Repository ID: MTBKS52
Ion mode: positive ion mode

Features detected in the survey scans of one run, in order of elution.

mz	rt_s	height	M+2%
125.970	762	1.1e1	-
243.895	763	1.6e1	-
144.988	763	1.5e1	-
468.399	764	1.7e1	-
113.018	765	2.3e1	-
512.429	765	1.3e1	-
186.975	766	4.0e1	-
117.965	766	1.3e1	-
156.996	766	1.1e1	-
429.326	767	3.2e1	-
145.961	767	1.8e1	-
130.973	767	1.2e1	-
468.388	767	1.5e1	-
137.969	767	1.5e1	-
140.964	767	1.5e1	-
128.955	768	1.7e1	-
165.995	768	1.6e1	-
101.070	768	1.5e1	-
143.966	768	4.1e1	-
223.995	769	2.4e1	-
153.965	769	1.5e1	-
385.301	769	1.2e1	-
141.987	769	2.6e1	-
223.991	769	2.2e1	-
125.971	770	1.0e1	-
408.365	770	1.5e1	-
110.020	771	4.5e1	-
385.293	771	1.9e1	-
100.016	771	1.8e1	-
158.004	771	1.4e1	-
111.522	772	4.9e1	-
140.999	772	3.6e1	-
143.963	772	3.2e1	-
241.888	773	2.0e1	-
112.519	773	2.6e1	-
363.316	774	1.8e1	-
141.965	774	4.6e1	-
158.971	774	4.0e1	-
182.971	775	4.3e1	-
140.955	775	1.1e1	-
313.906	775	1.0e1	-
385.300	775	2.2e1	-
137.971	776	1.2e1	-
178.991	776	1.0e1	-
165.995	777	2.3e1	-
424.376	777	1.2e1	-
182.973	778	3.8e1	-
509.301	778	2.1e1	-
429.336	778	1.5e1	-
112.521	779	2.7e1	-
128.955	780	1.7e1	-
101.073	780	1.6e1	-
141.964	781	3.7e1	-
145.959	781	2.3e1	-
465.226	781	1.9e1	-
340.367	782	1.1e1	-
112.969	782	1.1e1	-
178.996	782	1.1e1	-
531.408	783	3.8e1	-
243.890	783	2.2e1	-
549.416	783	2.1e1	-
890.555	783	2.5e1	-
588.374	783	1.3e1	-
465.727	784	1.8e1	-
143.964	784	3.5e1	-
873.524	784	2.0e1	-
466.220	784	1.7e1	-
165.990	785	2.0e1	-
313.911	785	1.7e1	-
144.992	786	1.1e1	-
142.995	786	1.5e1	-
144.986	786	1.0e1	-
145.959	787	1.9e1	-
141.964	787	4.4e1	-
241.887	787	1.9e1	-
101.012	788	1.0e1	-
223.997	789	2.6e1	-
465.224	789	2.0e1	-
137.968	789	1.7e1	-
112.519	790	3.5e1	-
284.914	790	1.9e1	-
526.439	793	1.0e1	-
178.997	793	1.1e1	-
241.889	794	3.0e1	-
125.968	794	1.5e1	-
145.965	794	1.5e1	-
101.075	794	1.1e1	-
113.018	795	3.1e1	-
154.968	795	1.6e1	-
128.954	795	1.1e1	-
114.021	795	1.1e1	-
141.961	796	2.9e1	-
137.971	796	1.2e1	-
143.966	796	4.9e1	-
115.970	796	2.5e1	-
142.995	796	1.6e1	-
182.972	797	4.9e1	-
165.992	797	2.0e1	-
158.968	798	3.1e1	-
145.962	799	1.8e1	-
143.963	800	4.2e1	-
241.895	800	2.6e1	-
156.990	801	1.4e1	-
154.970	802	2.2e1	-
340.375	802	1.1e1	-
100.963	802	1.0e1	-
417.250	802	1.2e1	-
101.011	802	1.2e1	-
223.996	803	2.8e1	-
487.366	803	1.1e1	-
337.280	804	3.2e1	-
143.964	805	4.5e1	-
165.997	805	2.3e1	-
144.989	805	1.0e1	-
114.019	805	1.0e1	-
509.291	806	1.0e1	-
117.965	806	1.9e1	-
243.890	807	3.1e1	-
154.974	807	2.6e1	-
465.273	807	2.4e1	-
137.969	808	1.5e1	-
158.970	808	3.2e1	-
284.922	808	2.1e1	-
101.074	808	1.9e1	-
182.968	809	3.9e1	-
115.968	809	3.1e1	-
158.965	809	2.8e1	-
539.204	810	2.1e1	-
302.990	811	1.2e1	-
243.894	812	2.6e1	-
270.097	812	1.6e1	-
245.890	812	1.8e1	-
537.194	812	1.8e1	-
241.893	813	2.3e1	-
178.996	813	1.2e1	-
258.899	813	1.1e1	-
465.264	814	4.2e1	-
223.997	814	2.7e1	-
165.993	814	2.4e1	-
491.291	814	2.0e1	-
284.907	814	1.5e1	-
505.259	815	2.5e1	-
141.003	816	3.6e1	-
639.150	816	1.2e1	-
539.203	816	3.9e1	-
137.966	816	1.2e1	-
539.193	817	3.0e1	-
186.979	817	4.4e1	-
447.259	817	3.8e1	-
302.984	817	1.8e1	-
243.894	818	3.1e1	-
141.992	818	2.5e1	-
245.887	818	1.9e1	-
290.611	818	1.1e1	-
182.967	818	4.7e1	-
101.512	818	1.3e1	-
114.019	819	1.4e1	-
109.522	819	1.0e1	-
140.996	819	3.8e1	-
144.986	819	1.5e1	-
113.970	820	3.5e1	-
138.985	820	2.0e1	-
483.288	820	1.4e1	-
101.073	821	1.8e1	-
128.955	821	9.7e0	-
241.897	822	3.0e1	-
140.963	822	1.6e1	-
141.985	823	3.9e1	-
141.990	824	3.4e1	-
141.002	824	3.2e1	-
145.960	824	2.5e1	-
336.331	825	1.9e1	-
337.279	825	1.2e1	-
158.008	825	1.0e1	-
115.970	825	2.8e1	-
112.523	826	2.5e1	-
377.329	826	1.0e1	-
241.890	827	2.5e1	-
138.978	827	1.7e1	-
101.076	827	2.7e1	-
117.966	827	1.2e1	-
243.892	828	3.9e1	-
311.271	828	1.3e1	-
525.385	828	1.3e1	-
100.961	828	1.2e1	-
746.573	828	1.1e1	-
399.319	828	1.0e1	-
284.921	828	1.5e1	-
154.993	828	1.2e1	-
142.997	829	2.2e1	-
101.072	829	1.4e1	-
524.376	830	3.4e1	-
156.990	830	1.5e1	-
241.893	830	2.9e1	-
790.602	830	1.2e1	-
399.313	831	1.3e1	-
223.997	832	2.8e1	-
154.976	832	1.9e1	-
117.964	832	1.4e1	-
242.895	834	1.1e1	-
186.983	834	3.9e1	-
110.020	834	3.6e1	-
101.074	834	1.7e1	-
137.967	835	1.1e1	-
142.999	835	1.8e1	-
101.013	836	1.2e1	-
115.967	837	3.2e1	-
113.967	837	2.7e1	-
284.920	837	2.3e1	-
137.970	837	1.2e1	-
284.915	838	1.7e1	-
141.960	838	3.3e1	-
158.970	838	3.0e1	-
243.892	839	4.1e1	-
140.956	840	1.4e1	-
599.427	840	1.2e1	-
600.434	840	1.1e1	-
141.992	841	3.0e1	-
115.969	841	2.8e1	-
156.995	841	1.2e1	-
241.892	841	2.9e1	-
100.014	841	2.3e1	-
144.988	841	2.0e1	-
286.919	844	1.6e1	-
746.559	844	1.5e1	-
528.431	844	1.0e1	-
182.968	844	4.5e1	-
337.278	844	2.2e1	-
165.996	844	2.2e1	-
128.960	844	1.0e1	-
263.243	845	1.9e1	-
138.976	845	1.6e1	-
140.999	845	4.2e1	-
243.888	845	3.5e1	-
154.968	845	1.2e1	-
417.241	846	1.1e1	-
746.573	847	1.6e1	-
186.981	847	4.2e1	-
158.969	847	2.8e1	-
100.012	847	2.3e1	-
399.316	848	1.3e1	-
185.996	848	1.1e1	-
284.917	849	2.2e1	-
138.981	849	1.4e1	-
333.165	849	1.1e1	-
145.962	850	2.3e1	-
182.972	850	4.2e1	-
223.992	850	3.4e1	-
113.967	850	2.5e1	-
142.995	851	2.1e1	-
256.925	852	1.2e1	-
101.008	852	1.1e1	-
141.964	853	4.1e1	-
110.021	853	3.2e1	-
140.959	853	1.2e1	-
101.073	853	2.1e1	-
498.337	853	1.7e1	-
245.885	854	1.7e1	-
576.565	854	9.8e0	-
385.194	854	3.2e1	-
550.414	854	2.7e1	-
813.404	854	2.2e1	-
271.095	854	2.0e1	-
767.407	854	1.1e1	-
478.450	854	1.1e1	-
815.407	854	1.1e1	-
497.321	855	4.4e1	-
728.501	855	4.2e1	-
145.957	855	2.4e1	-
100.015	855	2.2e1	-
753.448	855	1.8e1	-
739.423	855	1.0e1	-
578.558	855	1.2e1	-
433.248	856	1.8e1	-
600.414	857	3.4e1	-
382.250	857	9.4e0	-
182.969	857	4.5e1	-
599.415	857	4.2e1	-
385.202	857	2.6e1	-
101.013	857	1.3e1	-
115.968	858	2.8e1	-
573.403	858	1.5e1	-
599.421	858	4.1e1	-
617.430	858	3.7e1	-
137.968	858	1.4e1	-
616.425	859	3.7e1	-
600.426	859	3.4e1	-
263.245	859	3.2e1	-
144.980	859	2.3e1	-
618.420	859	1.9e1	-
165.992	859	1.6e1	-
538.547	859	1.0e1	-
417.242	859	1.0e1	-
141.961	860	2.4e1	-
142.995	860	2.0e1	-
128.955	860	1.0e1	-
490.449	860	1.0e1	-
443.339	861	1.2e1	-
313.905	862	1.5e1	-
448.263	863	4.4e1	-
145.958	863	2.5e1	-
811.368	863	1.3e1	-
440.420	863	1.1e1	-
483.277	863	1.9e1	-
337.288	864	1.0e1	-
552.549	864	1.2e1	-
186.981	865	3.7e1	-
101.511	865	1.4e1	-
505.262	865	4.3e1	-
753.453	865	2.1e1	-
245.885	865	1.9e1	-
679.424	865	1.0e1	-
578.207	866	1.4e1	-
223.992	867	3.0e1	-
141.962	867	2.6e1	-
467.280	867	1.5e1	-
302.986	867	1.3e1	-
223.996	867	3.4e1	-
809.361	867	2.5e1	-
243.890	868	3.8e1	-
158.966	868	2.3e1	-
686.135	868	1.1e1	-
646.650	868	1.0e1	-
641.135	868	9.5e0	-
536.185	868	1.7e1	-
291.616	868	1.1e1	-
648.651	868	1.0e1	-
417.239	868	9.6e0	-
290.618	869	2.1e1	-
142.996	869	2.0e1	-
113.971	869	1.9e1	-
522.513	869	1.1e1	-
113.016	870	3.2e1	-
578.571	870	1.3e1	-
541.199	870	4.5e1	-
620.601	870	1.2e1	-
165.995	871	1.9e1	-
965.552	871	1.6e1	-
550.549	871	1.0e1	-
186.986	871	3.7e1	-
101.072	871	2.2e1	-
520.507	872	1.2e1	-
506.466	872	1.3e1	-
594.599	872	1.3e1	-
679.424	873	1.3e1	-
271.103	873	3.4e1	-
578.198	873	3.1e1	-
137.969	873	1.3e1	-
542.189	873	1.2e1	-
614.512	873	1.1e1	-
494.488	874	1.4e1	-
115.970	874	2.4e1	-
165.992	874	2.0e1	-
271.598	874	1.1e1	-
145.959	875	2.8e1	-
639.145	875	1.9e1	-
554.570	875	1.4e1	-
618.621	875	1.1e1	-
186.981	875	4.1e1	-
538.200	875	1.7e1	-
526.443	875	1.3e1	-
630.595	875	1.1e1	-
182.195	875	1.1e1	-
492.467	876	1.1e1	-
313.274	876	2.9e1	-
467.273	876	2.6e1	-
965.537	876	1.6e1	-
117.962	876	1.2e1	-
145.956	877	2.2e1	-
291.617	877	1.4e1	-
290.615	877	2.4e1	-
269.106	877	1.2e1	-
182.973	878	4.7e1	-
483.279	878	3.2e1	-
540.206	878	2.7e1	-
314.289	878	1.4e1	-
110.520	878	1.0e1	-
566.581	878	1.8e1	-
508.491	878	1.6e1	-
578.197	879	1.6e1	-
578.571	879	1.4e1	-
641.128	879	1.3e1	-
538.527	879	1.2e1	-
596.634	880	1.3e1	-
137.969	880	1.3e1	-
654.340	880	2.5e1	-
506.483	880	2.3e1	-
520.495	880	1.8e1	-
494.480	880	1.8e1	-
144.987	880	1.7e1	-
580.585	881	2.0e1	-
512.527	881	1.1e1	-
141.991	881	3.7e1	-
290.613	881	2.4e1	-
529.388	881	2.3e1	-
639.133	881	1.8e1	-
485.290	881	1.3e1	-
507.476	881	1.1e1	-
354.943	881	1.1e1	-
422.389	881	1.0e1	-
